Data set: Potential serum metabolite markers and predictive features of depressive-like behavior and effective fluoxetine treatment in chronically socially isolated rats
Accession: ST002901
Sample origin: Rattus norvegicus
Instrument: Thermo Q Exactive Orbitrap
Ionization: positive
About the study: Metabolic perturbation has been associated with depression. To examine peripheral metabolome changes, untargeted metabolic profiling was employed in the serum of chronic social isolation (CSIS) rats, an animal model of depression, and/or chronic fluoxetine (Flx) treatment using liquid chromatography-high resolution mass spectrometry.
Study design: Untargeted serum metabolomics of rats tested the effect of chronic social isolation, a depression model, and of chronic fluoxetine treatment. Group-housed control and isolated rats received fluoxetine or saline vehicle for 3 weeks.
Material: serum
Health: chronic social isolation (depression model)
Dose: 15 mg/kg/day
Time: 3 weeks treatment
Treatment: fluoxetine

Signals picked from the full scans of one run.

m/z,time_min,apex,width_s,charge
116.0704,6.68,9.4e5,43,-
224.0946,6.68,9.2e5,13,-
182.9848,6.68,8.3e5,43,1
200.1641,6.68,7.7e5,23,1
74.0963,6.68,6.8e5,27,-
166.0531,6.68,6.8e5,13,-
213.1229,6.68,6.7e5,16,1
139.1188,6.68,5.5e5,16,-
456.3307,6.68,5.0e5,13,1
64.0159,6.68,4.5e5,16,-
303.0702,6.68,4.2e5,20,1
105.0422,6.68,3.4e5,16,-
127.0387,6.68,3.2e5,23,-
129.1044,6.68,2.8e5,16,-
176.1131,6.68,2.8e5,16,-
188.1278,6.68,2.6e5,23,-
213.9825,6.68,1.6e5,20,-
88.1118,6.68,1.6e5,20,-
130.1225,6.68,1.5e5,17,-
162.0757,6.68,1.4e5,16,-
435.2047,6.68,1.1e5,20,-
144.0806,6.68,1.1e5,16,-
172.9560,6.68,1.1e5,20,-
179.0254,6.68,1.1e5,20,-
139.9876,6.68,1.0e5,43,-
180.0215,6.68,9.9e4,53,-
117.0696,6.68,8.9e4,23,-
150.0580,6.68,8.2e4,20,-
205.0968,6.68,8.1e4,13,-
69.0447,6.68,7.7e4,50,-
61.0414,6.68,7.3e4,37,-
257.1125,6.68,7.2e4,20,-
188.0914,6.68,7.1e4,16,-
76.0393,6.68,6.6e4,116,-
137.9873,6.68,4.9e4,26,-
123.0803,6.68,4.3e4,53,-
71.0127,6.68,3.9e4,133,-
126.0660,6.68,3.8e4,26,-
60.0558,6.68,3.7e4,39,-
129.1384,6.68,3.6e4,63,-
137.9982,6.68,3.4e4,26,-
179.1175,6.68,3.3e4,23,-
218.1132,6.73,1.5e6,13,-
74.0600,6.73,1.5e6,23,-
184.0635,6.73,1.4e6,16,1
157.1414,6.73,1.0e6,13,-
201.0866,6.73,9.6e5,13,1
159.0761,6.73,6.6e5,13,-
216.1591,6.73,5.1e5,13,-
457.1840,6.73,3.0e5,13,-
158.1173,6.73,2.7e5,17,-
271.0918,6.73,1.6e5,20,-
325.0522,6.73,1.2e5,16,-
114.0548,6.73,9.4e4,20,-
155.1176,6.73,5.6e4,30,-
144.1381,6.73,5.6e4,50,-
139.1115,6.73,3.5e4,17,-
84.0572,6.79,9.9e5,63,-
286.2006,6.79,7.1e5,17,1
130.0861,6.79,5.3e5,172,1
274.2006,6.79,3.3e5,20,1
274.1101,6.79,1.5e5,13,-
272.1851,6.79,1.3e5,20,-
827.5887,6.79,1.3e5,13,-
322.0916,6.79,1.0e5,17,-
141.1132,6.79,9.2e4,106,-
201.9906,6.79,8.4e4,46,-
63.0440,6.79,3.7e4,47,-
224.1279,6.79,3.1e4,27,-
776.5569,6.84,8.9e5,10,1
302.2141,6.84,5.1e5,10,-
804.5890,6.84,3.5e5,10,-
806.6035,6.84,2.5e5,14,1
83.0520,6.84,1.5e5,40,-
750.5413,6.90,1.6e6,14,1
302.3046,6.90,1.4e6,10,-
724.5258,6.90,1.1e6,10,1
780.5881,6.90,9.3e5,14,1
748.5260,6.90,9.2e5,14,-
300.1984,6.90,7.3e5,14,-
778.5720,6.90,5.4e5,14,1
458.1769,6.90,2.7e5,20,1
808.6183,6.90,1.8e5,17,-
341.1053,6.90,1.3e5,10,-
280.1318,6.90,9.7e4,17,-
766.5362,6.96,5.8e5,17,1
516.2980,6.96,4.3e5,10,-
262.1279,6.96,3.9e5,17,-
286.1521,6.96,3.9e5,17,-
792.5518,6.96,2.6e5,21,1
306.1694,6.96,1.7e5,14,-
160.0966,6.96,1.6e5,21,-
244.1176,6.96,9.4e4,17,-
61.0412,6.96,6.2e4,117,-
790.5361,6.96,5.9e4,17,-
627.5335,7.01,1.2e6,21,1
740.5210,7.01,1.1e6,14,1
887.5617,7.01,5.4e5,24,1
274.1829,7.01,3.5e5,10,-
764.5203,7.01,3.4e5,17,1
